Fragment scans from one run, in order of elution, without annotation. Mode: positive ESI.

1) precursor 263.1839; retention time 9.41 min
73.911 87
123.118 56
131.067 63
135.052 50
180.943 78
181.007 60
187.107 66
194.872 57
208.148 80
247.164 60
261.133 999

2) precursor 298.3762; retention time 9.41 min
85.962 59
153.167 39
154.865 53
184.896 40
221.234 53
238.259 50
239.141 44
250.932 35
256.263 999
257.267 199
258.276 48
296.301 42

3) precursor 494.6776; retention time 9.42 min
158.964 941
224.970 565
226.954 999
238.908 550
242.281 666
267.792 666
283.173 912
288.924 956
289.144 579
324.032 811
359.094 637
401.815 550
416.874 507
424.354 637
451.165 507
457.135 492
466.392 565
478.445 507
481.321 536
492.290 796
492.554 883

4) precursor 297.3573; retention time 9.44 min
158.960 48
161.133 41
165.906 56
197.062 42
202.875 45
221.086 44
221.151 37
224.198 42
225.143 43
238.252 45
256.263 999
257.265 268
258.275 32
274.884 35
275.109 45

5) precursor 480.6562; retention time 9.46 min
97.032 571
111.907 793
178.946 650
209.022 746
256.297 635
270.316 635
276.937 698
343.123 571
424.043 587
426.883 666
439.322 635
446.272 619
464.520 730
472.259 698
478.534 999

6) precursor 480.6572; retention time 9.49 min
135.056 477
140.960 814
158.968 707
226.953 600
256.306 630
262.927 707
277.914 600
281.161 630
362.189 676
364.244 999
477.218 553
477.322 553
478.518 446
480.650 661

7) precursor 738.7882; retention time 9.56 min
144.100 382
177.093 259
200.955 189
219.138 189
226.955 320
227.964 203
236.149 773
288.931 189
362.925 363
385.234 231
430.917 217
456.363 542
474.379 999
475.369 198
476.393 240
483.389 330
500.395 976
500.475 207
501.400 410
503.397 203
607.438 236
656.462 193
664.808 207
694.797 222
725.957 236
734.596 250
735.579 457
736.597 269

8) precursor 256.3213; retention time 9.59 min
168.959 905
189.088 883
223.126 836
238.246 999

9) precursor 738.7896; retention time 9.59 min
144.095 289
158.964 253
162.114 241
183.163 235
184.071 259
200.952 241
226.950 542
236.147 229
260.843 247
288.920 277
308.883 283
362.935 253
403.267 241
448.215 247
456.366 397
474.378 680
482.377 445
483.375 229
498.906 223
500.391 999
501.394 301
502.413 241
596.404 265
647.503 241
648.529 235
735.276 253
735.490 428
735.595 488

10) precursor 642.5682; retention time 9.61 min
158.965 663
226.951 934
238.904 413
284.906 402
288.711 521
296.947 423
298.976 467
319.868 489
333.240 467
336.929 511
345.164 413
362.912 402
413.767 500
430.908 413
478.822 478
508.843 489
524.818 413
575.048 402
616.419 478
616.760 456
631.428 521
639.403 456
639.596 554
639.932 955
640.447 999
640.505 684
640.580 695
640.936 608

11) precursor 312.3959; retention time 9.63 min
107.966 266
107.993 384
109.104 321
123.078 286
158.970 692
165.805 266
174.936 356
192.184 259
228.980 419
243.207 314
244.848 321
262.143 301
270.042 251
270.085 266
276.281 356
294.295 335
309.132 189
310.136 342
310.211 245
310.304 999

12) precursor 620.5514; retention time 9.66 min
158.967 626
174.053 573
226.959 386
240.889 600
288.917 520
311.311 639
333.065 506
334.298 573
368.918 679
422.809 586
482.854 600
483.786 706
540.393 546
551.318 573
556.844 360
583.131 493
607.363 506
609.931 573
617.442 573
617.927 999
618.243 773
618.440 506
618.515 520
618.578 559
618.911 653

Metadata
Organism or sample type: Cyanobacteria
Acquired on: maXis
Preparation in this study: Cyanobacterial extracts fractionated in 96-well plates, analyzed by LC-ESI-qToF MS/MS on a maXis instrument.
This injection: method: LC-ESI-qToF MS/MS, maXis
Project: Cyanobacteria
